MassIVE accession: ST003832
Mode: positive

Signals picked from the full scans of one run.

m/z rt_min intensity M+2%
236.076 2.57 5.6e4 -
518.188 2.59 3.0e5 -
258.108 2.59 1.4e5 -
528.099 2.59 1.4e5 -
197.128 2.59 9.4e4 -
199.144 2.59 7.9e4 -
247.061 2.59 6.2e4 -
200.055 2.59 6.1e4 -
248.076 2.59 6.1e4 -
128.071 2.59 5.3e4 -
222.052 2.59 5.2e4 -
537.166 2.59 4.9e4 -
524.082 2.62 2.4e5 -
496.127 2.62 2.3e5 -
469.121 2.62 1.2e5 -
417.082 2.62 7.4e4 -
720.143 2.62 6.5e4 -
133.086 2.62 6.4e4 -
491.060 2.64 2.1e5 -
467.119 2.64 1.9e5 -
543.066 2.64 1.9e5 -
100.076 2.64 1.5e5 -
95.024 2.64 1.5e5 -
230.066 2.64 7.9e4 -
610.176 2.64 7.0e4 -
172.097 2.64 6.9e4 -
524.139 2.67 4.4e5 -
113.035 2.67 1.2e5 -
530.098 2.67 1.1e5 -
213.160 2.67 1.0e5 -
89.060 2.67 7.1e4 -
504.162 2.69 2.0e5 -
139.050 2.69 1.7e5 -
327.066 2.69 1.6e5 -
298.096 2.69 1.3e5 -
477.091 2.69 9.1e4 -
396.113 2.69 8.8e4 -
487.130 2.69 8.7e4 -
385.273 2.69 8.6e4 -
332.331 2.72 3.1e5 -
436.137 2.72 2.6e5 -
485.129 2.72 1.2e5 -
523.143 2.72 1.1e5 -
292.028 2.72 9.7e4 -
256.850 2.72 7.9e4 -
841.648 2.72 6.9e4 -
804.551 2.72 6.7e4 -
800.649 2.72 6.0e4 -
529.095 2.74 5.3e5 -
171.048 2.74 5.0e5 -
168.123 2.74 2.6e5 -
365.095 2.74 7.0e4 -
742.536 2.74 5.9e4 -
228.086 2.77 1.3e5 -
229.082 2.77 1.2e5 -
453.104 2.77 8.5e4 -
191.066 2.77 7.0e4 -
86.060 2.77 6.8e4 -
130.086 2.79 2.7e5 -
305.303 2.79 2.1e5 -
208.154 2.79 1.6e5 -
104.034 2.79 9.5e4 -
174.040 2.79 7.2e4 -
143.045 2.79 6.7e4 -
472.135 2.82 5.3e5 -
486.126 2.82 5.0e5 -
271.092 2.82 2.6e5 -
487.159 2.82 1.2e5 -
202.107 2.82 5.6e4 -
204.050 2.84 2.1e5 -
542.153 2.84 1.8e5 -
491.081 2.84 1.1e5 -
169.097 2.84 1.0e5 -
125.035 2.84 7.1e4 -
300.090 2.84 7.0e4 -
110.024 2.87 3.4e5 -
223.092 2.87 2.4e5 -
222.061 2.87 2.2e5 -
437.121 2.87 2.1e5 -
443.060 2.87 2.0e5 -
202.180 2.87 1.8e5 -
565.165 2.87 1.5e5 -
269.074 2.87 1.4e5 -
243.097 2.87 1.4e5 -
147.055 2.87 9.5e4 -
183.113 2.87 9.5e4 -
119.090 2.87 9.3e4 -
161.044 2.87 9.0e4 -
371.315 2.87 8.9e4 -
482.130 2.87 8.2e4 -
431.039 2.87 7.1e4 -
720.143 2.87 6.9e4 -
525.374 2.87 6.1e4 -
153.102 2.87 6.1e4 -
505.168 2.89 5.1e5 -
510.124 2.89 2.8e5 -
160.060 2.89 2.4e5 -
469.073 2.89 1.5e5 -
537.185 2.89 1.5e5 -
721.140 2.89 1.5e5 -
